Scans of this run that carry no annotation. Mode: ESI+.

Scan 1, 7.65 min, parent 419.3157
{"mz": [275.0772,127.1628,293.2311,401.1505,374.3918,148.9808,402.2166,265.2826,356.3400,377.0854,301.1443,375.3328,338.3994,383.3156], "height": [100,66,40,34,26,19,17,17,9,9,8,7,6,5]}

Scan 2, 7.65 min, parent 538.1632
{"mz": [301.0591,299.0619,149.0449,417.0347,281.0512,283.0482,300.0618,282.0514,346.9743,151.0415,361.0269,167.0552,344.9765,465.1814], "height": [100,97,97,81,81,77,41,35,34,33,21,19,18,16]}

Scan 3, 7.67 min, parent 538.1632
{"mz": [521.1730,505.0733,520.3726,283.0573,280.9654,465.2331,282.0166], "height": [100,39,12,11,9,8,6]}

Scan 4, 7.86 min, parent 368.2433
{"mz": [349.3215,350.3234,183.1852,313.2978,150.8161,115.0815,344.0439,158.2045,136.0743,191.0690,191.0742,360.3214,305.0115], "height": [100,46,37,15,13,13,13,12,12,12,12,11,11]}

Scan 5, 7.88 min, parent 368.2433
{"mz": [350.3574,323.2383,351.3224,305.2531,327.1067,349.3168,211.2176,175.1958,210.1245,233.1252,268.2274,309.2403,166.1988,205.0887], "height": [100,69,57,18,15,11,9,8,8,7,7,7,7,7]}

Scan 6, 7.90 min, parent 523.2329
{"mz": [505.3111,465.4196,478.1318,504.3325,506.3170,491.4631,514.4520,463.3985,464.7172,460.2684,393.2871,490.2071,421.1766,383.2713], "height": [100,72,37,35,21,16,14,12,12,11,11,10,9,9]}

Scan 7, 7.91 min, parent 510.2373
{"mz": [433.1542,387.1936,465.1803,331.1308,409.1181,377.0918,369.1830], "height": [100,70,69,55,31,30,9]}

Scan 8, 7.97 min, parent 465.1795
{"mz": [433.1355,387.1859,409.0508,447.3214,448.2091,331.1527,420.4283], "height": [100,62,46,7,5,3,3]}

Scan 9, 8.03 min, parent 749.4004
{"mz": [617.3107,603.2926,185.0799,674.4418,605.3193,692.2963,706.2812,256.1429,731.6272,520.2346,230.1522,565.3380,285.2247,609.3315], "height": [100,68,49,44,16,16,11,9,8,8,8,7,7,6]}

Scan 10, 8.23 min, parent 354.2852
{"mz": [103.0579,175.0086,337.2293,309.1692,267.0714], "height": [100,76,30,6,4]}

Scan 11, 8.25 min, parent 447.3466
{"mz": [391.0826,289.0602,141.0481,431.0548,392.0110,307.1222], "height": [100,15,11,10,6,6]}

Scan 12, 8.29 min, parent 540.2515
{"mz": [495.1902,439.1280,369.1828,313.1199,283.1092,181.0259,195.0415], "height": [100,63,36,15,5,4,4]}

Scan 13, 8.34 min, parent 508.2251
{"mz": [407.1015,463.1644,122.0813,184.0732,508.2278,465.1793,155.0101], "height": [100,53,11,8,4,4,3]}

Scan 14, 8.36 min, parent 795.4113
{"mz": [185.1283,331.2339,187.1439,199.1439,116.0705,409.1728,110.0966,795.3999,256.2034], "height": [100,60,38,15,11,6,5,4,4]}

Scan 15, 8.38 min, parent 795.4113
{"mz": [331.2470,609.3070,409.3024,185.0674,187.1484,610.4194,332.3613,663.4172,763.4724,696.7500,777.5278,679.3473], "height": [100,26,23,16,14,14,6,6,5,5,4,3]}

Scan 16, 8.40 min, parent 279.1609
{"mz": [204.9688,261.1744,148.9621,243.1804,137.0178,151.1198,223.1616,166.9850,165.1105,195.1203,209.1337,123.0745,247.2086,219.1535], "height": [100,52,18,16,13,10,9,9,9,9,7,6,6,5]}

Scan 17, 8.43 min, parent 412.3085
{"mz": [367.2593,191.1667,209.2421,353.2567,145.0841,215.2502,394.3179,251.1720,395.2427,349.3391,135.1366,121.0692,85.1102,233.2406], "height": [100,82,46,42,41,37,37,26,24,23,22,20,20,16]}

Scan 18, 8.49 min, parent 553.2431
{"mz": [495.2316,535.3809,465.2988,466.3489,536.2697,521.4532,508.3506,490.5878,489.4048], "height": [100,20,9,7,7,6,6,6,3]}

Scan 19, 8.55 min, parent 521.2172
{"mz": [503.3150,502.4882,489.3713,475.9945,485.2654,461.2810,465.1556,512.1713,463.1888,458.3279,445.3398,504.1585,477.3418,379.4176], "height": [100,60,52,44,36,28,27,27,25,21,19,18,18,17]}

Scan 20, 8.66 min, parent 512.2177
{"mz": [467.2145,466.2543,495.3264,449.3745,494.2597,468.1062], "height": [100,17,11,9,9,5]}

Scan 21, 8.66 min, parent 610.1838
{"mz": [355.0699,285.0098,221.0842,299.0617,149.0450,281.0513,239.0946,400.9847,415.0367,115.1232,266.9989,418.9949,344.9763,425.3263], "height": [100,31,30,19,15,14,12,12,10,6,5,5,4,3]}

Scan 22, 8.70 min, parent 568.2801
{"mz": [495.2106,523.2278,550.2795,536.4789,551.4779,495.9691,508.5666], "height": [100,37,18,5,4,4,3]}

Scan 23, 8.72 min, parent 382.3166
{"mz": [103.0582,175.0806,337.2613,364.3164,365.3502,319.1877,336.3329,220.8475], "height": [100,54,26,25,12,8,4,4]}

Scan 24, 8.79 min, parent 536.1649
{"mz": [299.0619,281.0512,149.0449,415.0367,344.9764,359.0286,221.0842,167.0554,223.0633,341.0183,326.9655,239.0952,184.0733,147.0657], "height": [100,78,62,40,26,15,13,12,10,10,8,6,5,5]}

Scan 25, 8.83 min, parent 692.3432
{"mz": [565.3352,546.2669,617.3795,674.2664,534.3528,548.3344,173.0374,520.3196,507.4594,185.0426], "height": [100,37,11,9,6,6,5,4,4,4]}

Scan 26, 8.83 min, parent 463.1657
{"mz": [407.1014,275.0076,351.0388,463.1634,147.1168,177.0308], "height": [100,52,50,20,9,4]}

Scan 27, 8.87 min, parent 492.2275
{"mz": [447.3781,474.3410,429.2779,446.7354,411.2730,475.2584,393.2361,460.3340,404.0659,362.3139,457.4149,410.4984,432.4427,337.2211], "height": [100,25,23,18,11,7,6,6,5,5,5,5,5,4]}

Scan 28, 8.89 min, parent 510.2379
{"mz": [433.1542,465.1803,387.1938,331.1309,377.0919,409.1181,369.1833], "height": [100,73,71,44,20,19,8]}

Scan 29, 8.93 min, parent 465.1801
{"mz": [433.1267,387.1765,409.0872,331.0938], "height": [100,67,21,4]}

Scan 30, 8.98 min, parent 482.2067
{"mz": [464.3048,465.2117,437.2602,419.3329,408.3586,352.3534,467.2498,401.3676,439.0760,368.2740,422.2047,406.2357,418.2634,395.3719], "height": [100,79,53,28,14,12,11,10,9,9,9,8,7,6]}

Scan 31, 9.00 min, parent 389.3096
{"mz": [333.0795,332.1102,330.1925,312.2073,144.9137,371.3813,329.2655,85.0889,344.2054,331.0567,210.2184,372.2191], "height": [100,28,17,10,10,7,6,6,4,3,3,3]}

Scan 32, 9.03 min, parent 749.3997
{"mz": [185.1283,230.1862,116.0706,520.2220,506.2060,285.2285,187.1440,749.4003,199.1440,605.3105,603.2965,139.1228], "height": [100,21,13,10,10,9,9,7,5,4,3,3]}

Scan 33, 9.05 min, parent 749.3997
{"mz": [617.3547,603.4324,565.3647,185.0422,674.3951,605.3450,563.3356,230.0943,520.2937,285.1630,706.2360,256.1655,506.2701,244.1693], "height": [100,85,81,59,39,21,21,20,16,11,11,10,10,8]}

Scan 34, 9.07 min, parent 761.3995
{"mz": [619.3551,617.3564,201.0900,242.1418,199.1230,615.3424,576.5847,520.2653,729.5536,297.2300,506.2300,197.1502,686.3071], "height": [100,49,23,10,8,8,6,4,4,4,4,3,3]}

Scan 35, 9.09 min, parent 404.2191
{"mz": [341.2174,359.2282,386.2235,387.1381,241.1431,274.2080,307.1394,345.2073,109.0789,372.2330,323.3076,325.2200,123.0599,327.1538], "height": [100,75,32,19,12,12,10,10,10,9,8,8,8,8]}

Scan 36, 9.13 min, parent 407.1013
{"mz": [350.9868,389.3439,352.0519,388.7411,344.3078,347.0414], "height": [100,14,7,5,3,3]}

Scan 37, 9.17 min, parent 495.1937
{"mz": [439.1281,369.1828,495.1904,313.1200,181.0259,283.1093,195.0415,127.0155,179.0467,209.0573,383.0659,227.0467,257.0572], "height": [100,92,72,54,31,19,12,11,11,8,7,6,3]}

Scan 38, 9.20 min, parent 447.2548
{"mz": [353.1871,273.2200,391.1408,149.0232,155.0105,361.0268,343.0146,331.1202,120.9554,381.0547,129.8577,386.7814,112.8647,360.9847], "height": [100,52,45,26,24,22,18,15,11,11,11,10,10,9]}

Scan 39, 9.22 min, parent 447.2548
{"mz": [289.1495,431.1056,141.0559,307.1488,429.1541,391.1905,273.2557,353.2625,402.2161,384.2458,430.2531,149.1607,311.3052,387.4788], "height": [100,96,64,37,31,27,21,18,14,13,9,9,9,7]}

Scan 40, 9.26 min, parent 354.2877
{"mz": [103.0428,175.0069,337.2094,336.3602,309.1844], "height": [100,78,38,9,4]}

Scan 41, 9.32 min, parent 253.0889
{"mz": [235.1326,211.0326,195.0125,217.1950,59.0471,197.0850,193.1193,169.0195,151.1178,153.0786,171.1136,135.1160,123.1219,141.1115], "height": [100,44,26,22,16,11,7,5,4,4,3,3,3,3]}

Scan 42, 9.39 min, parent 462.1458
{"mz": [445.0129,406.1304,399.1273,417.2247,405.3782], "height": [100,11,11,9,3]}

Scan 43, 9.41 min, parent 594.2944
{"mz": [495.1838,549.2838,577.2673,576.2422,195.0736,496.3787,400.1382,531.2023,536.4236,562.3892,518.3976,550.0818,464.3908,534.2667], "height": [100,23,19,18,8,7,7,6,6,6,5,5,4,4]}

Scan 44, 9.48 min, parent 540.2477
{"mz": [495.1899,439.1278,369.1825,313.1198,195.0405,301.0589,181.0251,283.0478,303.0538,283.1107,302.0590,419.0340,179.0463,383.0695], "height": [100,71,41,16,12,7,6,5,4,4,3,3,3,3]}

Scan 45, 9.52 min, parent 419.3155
{"mz": [275.1255,127.0644,293.2361,401.4701,85.1192,265.2391,274.2389,374.2349,402.3085,359.3305,149.0453,373.2676,387.3474,356.2676], "height": [100,68,40,20,13,12,11,10,9,9,9,8,8,7]}

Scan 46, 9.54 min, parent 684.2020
{"mz": [359.0284,341.0178,355.0697,221.0840,149.0448,429.0887,225.0426,285.0098,239.0948,299.0615,281.0504,223.0631,400.9846,418.9933], "height": [100,69,63,41,37,36,30,22,18,15,14,8,7,6]}

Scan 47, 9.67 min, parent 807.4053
{"mz": [732.3948,343.2067,199.0704,661.2778,201.0574,733.3368,622.6561,663.4224,706.3448,789.6710,720.5701,662.3436,344.1888], "height": [100,83,40,22,14,9,9,8,6,4,4,4,3]}

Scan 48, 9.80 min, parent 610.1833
{"mz": [355.0698,285.0097,221.0842,299.0618,149.0448,281.0511,239.0948,400.9843,415.0368,418.9957,481.1751,344.9769,266.9994,425.3259], "height": [100,29,29,19,17,16,13,13,11,7,6,5,5,3]}

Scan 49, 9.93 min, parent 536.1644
{"mz": [299.0617,281.0512,149.0448,415.0366,344.9763,359.0284,167.0553,221.0841,341.0179,223.0634,326.9658,239.0944,147.0652,225.0428], "height": [100,79,60,40,26,16,13,11,10,10,8,6,5,4]}

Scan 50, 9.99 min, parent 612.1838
{"mz": [357.0473,595.1957,355.0369,356.0671,594.3431,373.0965,579.2078,567.4730,549.4437,221.0694,283.0669,281.0738,282.0833,371.2931], "height": [100,59,54,37,19,9,8,8,6,5,5,4,4,4]}

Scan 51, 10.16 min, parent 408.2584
{"mz": [363.1925,390.2116,345.2631,278.1615,123.0256,157.0565,98.9846,391.1130,112.9694,334.1588,364.1023,115.1401,373.1957,295.1204], "height": [100,50,21,12,12,8,7,7,6,5,5,5,5,4]}

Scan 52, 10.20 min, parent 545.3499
{"mz": [527.4406,482.3714,487.1526,526.4545,485.5173,424.2757,339.0240,481.2052,500.3944,422.3631,404.3582,483.3266,528.6682,296.2939], "height": [100,62,32,31,27,27,24,23,22,22,21,18,18,17]}

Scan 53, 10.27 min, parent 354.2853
{"mz": [103.0291,175.0394,337.2261,336.3696,309.1888], "height": [100,72,36,13,7]}

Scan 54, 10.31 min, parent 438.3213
{"mz": [393.4203,420.3524,421.3355,375.2982,217.2456,379.3793,213.0943,227.1221,145.0524,403.4108,378.1768,259.3174,361.3350,144.0925], "height": [100,72,71,61,52,27,26,20,19,18,16,15,14,13]}

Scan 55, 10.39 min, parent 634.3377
{"mz": [565.2262,520.2267,551.2819,617.3499,506.2455,532.2789,566.4059,141.0847,494.2256,589.3954,521.2128,616.3948,465.2705,603.3531], "height": [100,50,33,26,25,9,9,6,6,5,5,5,4,3]}

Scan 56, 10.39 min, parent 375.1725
{"mz": [319.1096,375.1723,263.0468], "height": [100,52,50]}

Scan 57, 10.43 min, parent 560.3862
{"mz": [461.2863,515.3806,543.3684,497.3233,542.2295,487.2961,525.1968,524.2874,184.0802,291.2652,554.1616,479.4833,473.0630,500.9161], "height": [100,91,86,71,70,61,35,34,26,21,18,18,16,15]}

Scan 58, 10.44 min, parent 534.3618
{"mz": [433.2403,489.3036,377.1781,376.1752,432.2375,534.3616,375.1730,488.2985,431.2331,474.8707], "height": [100,70,61,45,44,22,10,9,6,5]}

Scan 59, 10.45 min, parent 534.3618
{"mz": [489.2867,488.3083,433.2332,432.2826,489.9470], "height": [100,22,19,9,5]}

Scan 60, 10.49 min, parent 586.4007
{"mz": [487.3713,569.5096,541.3040,568.4420,523.4116,551.3300,526.2285,431.2161,505.4871,405.3890,550.3959,533.5034,469.3943,545.1349], "height": [100,44,38,28,23,15,13,13,11,9,8,7,7,6]}

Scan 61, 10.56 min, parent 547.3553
{"mz": [502.3219,529.2032,362.3387,487.2919,501.5370,405.3780,530.2648,488.1805,484.2346,489.3895,538.4531,511.6671,471.2597,455.3043], "height": [100,41,32,19,17,12,12,10,8,7,6,6,5,5]}

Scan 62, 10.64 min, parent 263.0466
{"mz": [245.1821,221.2259,195.1519,246.1401,207.1383,203.0967,231.1657,230.1390,205.2499,191.2434,221.9191,218.0941,227.1539,175.0773], "height": [100,19,14,14,13,13,12,11,9,9,8,8,6,6]}

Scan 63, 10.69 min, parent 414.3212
{"mz": [211.1294,355.2258,193.1033,144.9426,369.2481,217.1435,137.0870,351.2448,84.9879,235.1736,123.0391,337.1961,396.2902,111.1284], "height": [100,62,39,34,28,26,15,14,14,13,13,13,12,9]}

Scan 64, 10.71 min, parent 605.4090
{"mz": [547.3925,546.3762,265.2117], "height": [100,17,5]}

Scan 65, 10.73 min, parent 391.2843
{"mz": [148.9631,279.1262,113.0578,260.9746,167.0092,373.2611,335.1562], "height": [100,97,32,23,19,6,5]}

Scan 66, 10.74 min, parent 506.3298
{"mz": [461.2216,433.2410,377.1783,489.3034,376.1755,432.2391,353.1885,375.1708], "height": [100,57,39,38,24,17,6,4]}

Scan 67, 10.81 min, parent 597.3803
{"mz": [579.3550,580.4906,541.3177,552.4709,534.4963,537.0243,539.2421,538.2653,516.3584,476.1129,337.2520,505.3191,493.4241,355.1688], "height": [100,57,46,43,32,31,26,22,22,15,14,14,12,12]}

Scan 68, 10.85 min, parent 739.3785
{"mz": [722.5514,721.4528,554.4952,545.4980,667.1394,465.2441,609.8221,676.6432,693.5668,679.3029,607.4431,664.3942,677.3071,553.4554], "height": [100,82,68,45,41,36,36,33,31,28,24,22,21,21]}

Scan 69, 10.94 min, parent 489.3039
{"mz": [377.1782,376.1751,320.1133,433.2400,321.1149,375.1704,432.2394,319.1091], "height": [100,60,15,13,13,9,4,4]}

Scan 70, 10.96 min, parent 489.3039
{"mz": [433.1965,432.2546,377.1614,376.1036,433.8717,431.2314], "height": [100,29,11,8,4,3]}

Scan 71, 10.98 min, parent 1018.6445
{"mz": [1018.6514,1001.4611,931.3595,982.4349,531.3741,878.6610,879.3933,1000.1498,895.6279,734.6029,974.6311,890.4423,998.7943,653.5985], "height": [100,64,45,38,31,29,28,26,25,23,21,20,18,18]}

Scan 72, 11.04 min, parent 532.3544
{"mz": [375.1721,431.2345,487.2968,532.3546,319.1093], "height": [100,75,29,5,4]}

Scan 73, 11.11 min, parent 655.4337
{"mz": [599.3648,545.3463,637.4435,597.4810,595.3250,600.1553,639.3323,371.3460,470.4713,543.2974,610.5493,638.6530,501.2780,569.2571], "height": [100,46,33,26,15,15,13,9,9,9,8,8,8,8]}

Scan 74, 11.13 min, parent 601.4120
{"mz": [583.2082,538.2849,584.4677,502.2845,543.1969,541.3576,441.0788,557.3485,461.3768,504.4450,545.2144,560.2347,495.2578,565.2408], "height": [100,64,60,59,57,56,40,34,33,25,24,22,20,18]}

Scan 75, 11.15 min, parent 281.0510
{"mz": [263.1861,245.2109,249.1613,235.2386,225.1070,264.2877,155.1345,207.1162,223.1862,104.9707,221.1415,193.1955,197.1222,153.1330], "height": [100,23,13,10,9,9,7,7,7,6,6,6,6,5]}

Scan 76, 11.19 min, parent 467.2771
{"mz": [449.1658,422.3730,450.1787,409.1393,407.2441,404.2434,245.2093,293.0401,327.0673,459.2398,313.0537,364.9291,389.1523,390.7295], "height": [100,46,40,22,13,6,6,6,6,6,6,6,5,5]}

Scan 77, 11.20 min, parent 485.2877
{"mz": [485.2807,458.8038,353.1847,109.1014,302.3345,98.1101,130.8716,180.1010,99.0093,276.1119], "height": [100,1,1,1,1,1,1,1,1,1]}

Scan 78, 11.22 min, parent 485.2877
{"mz": [468.3795,467.2441,422.0302,440.3184,429.2744,449.2352,422.8393,439.4744,411.0925,297.1826,453.3443,425.5210,337.1386,386.4055], "height": [100,51,23,22,18,11,11,10,9,9,7,7,6,6]}

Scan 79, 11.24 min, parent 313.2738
{"mz": [205.0670,253.1544,295.2113,239.0902,271.2283,313.2737,91.1128,149.0742,257.2654,281.2747,183.1000,109.1167,277.2809,225.2344], "height": [100,54,39,37,28,26,24,19,19,14,11,11,9,9]}

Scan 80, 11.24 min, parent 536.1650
{"mz": [299.0619,281.0513,149.0449,415.0368,344.9763,359.0287,221.0842,167.0554,223.0634,341.0181,326.9660,239.0951,147.0657,378.1817], "height": [100,78,57,48,25,15,12,11,10,10,6,6,5,5]}

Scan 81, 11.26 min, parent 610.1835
{"mz": [285.0096,355.0696,221.0841,149.0448,299.0617,281.0509,400.9843,239.0947,266.9986,344.9756,418.9956,167.0554,415.0363,225.0424], "height": [100,96,57,46,43,34,27,23,20,16,13,10,9,6]}

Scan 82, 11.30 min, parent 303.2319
{"mz": [285.1875,267.1712,257.2032,201.0836,243.1235,187.0132,233.1284,247.1284,175.1278,183.1541,286.2322,166.9909,215.0714,169.1468], "height": [100,37,17,8,8,7,6,6,5,5,5,4,4,4]}

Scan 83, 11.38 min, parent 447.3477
{"mz": [311.2048,431.0584,140.9928,289.1691,307.2299,429.2370,312.2321,211.0216,402.2893,154.9914,384.3023,391.2585,241.0340,293.2253], "height": [100,63,62,59,28,18,8,8,7,6,6,5,4,4]}

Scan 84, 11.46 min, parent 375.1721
{"mz": [319.1096,375.1723,263.0468], "height": [100,52,49]}

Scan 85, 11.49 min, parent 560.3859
{"mz": [515.3822,497.2652,542.2426,487.3390,504.2803,479.4391,443.4409,461.2945,543.1864,403.1997,517.1000,486.1566,316.3065,342.1874], "height": [100,55,45,33,20,17,16,13,11,10,9,9,9,9]}

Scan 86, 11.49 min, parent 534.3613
{"mz": [377.1781,376.1753,433.2406,432.2377,375.1729,489.3037,320.1141,321.1157], "height": [100,83,61,27,17,14,7,5]}

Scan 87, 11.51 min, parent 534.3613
{"mz": [489.2794,488.3192,433.2345,432.2230,489.9119], "height": [100,20,17,8,4]}

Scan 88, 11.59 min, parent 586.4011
{"mz": [569.4385,487.3178,568.3534,523.4595,526.4225,361.3902,435.3498,541.4579,362.3640,505.3665,545.3305,477.4881,542.4965,431.5244], "height": [100,76,30,25,20,17,16,14,14,11,7,7,7,7]}

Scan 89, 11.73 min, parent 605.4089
{"mz": [547.3395,546.3799,265.1953,587.5072], "height": [100,19,10,4]}

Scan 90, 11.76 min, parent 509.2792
{"mz": [509.2717,453.2032,337.2956,491.1106,454.2286,464.2380,473.2537,492.2839,449.2345,183.9776,422.4123,446.4624,417.2997,463.2336], "height": [100,14,6,6,4,3,1,1,1,1,1,1,1,1]}

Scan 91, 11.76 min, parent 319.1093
{"mz": [263.0468,319.1096,187.1440,116.0707], "height": [100,35,15,3]}

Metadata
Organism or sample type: Mus musculus
MS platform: LTQ Orbitrap Velos Pro
Preparation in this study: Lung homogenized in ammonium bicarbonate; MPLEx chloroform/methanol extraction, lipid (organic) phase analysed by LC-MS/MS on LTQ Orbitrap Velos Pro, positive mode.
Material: lung
Time: 4 days
Method: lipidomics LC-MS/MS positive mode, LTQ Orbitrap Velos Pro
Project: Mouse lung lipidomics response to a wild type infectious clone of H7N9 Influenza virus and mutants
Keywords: omics, lipidomics, H7N9
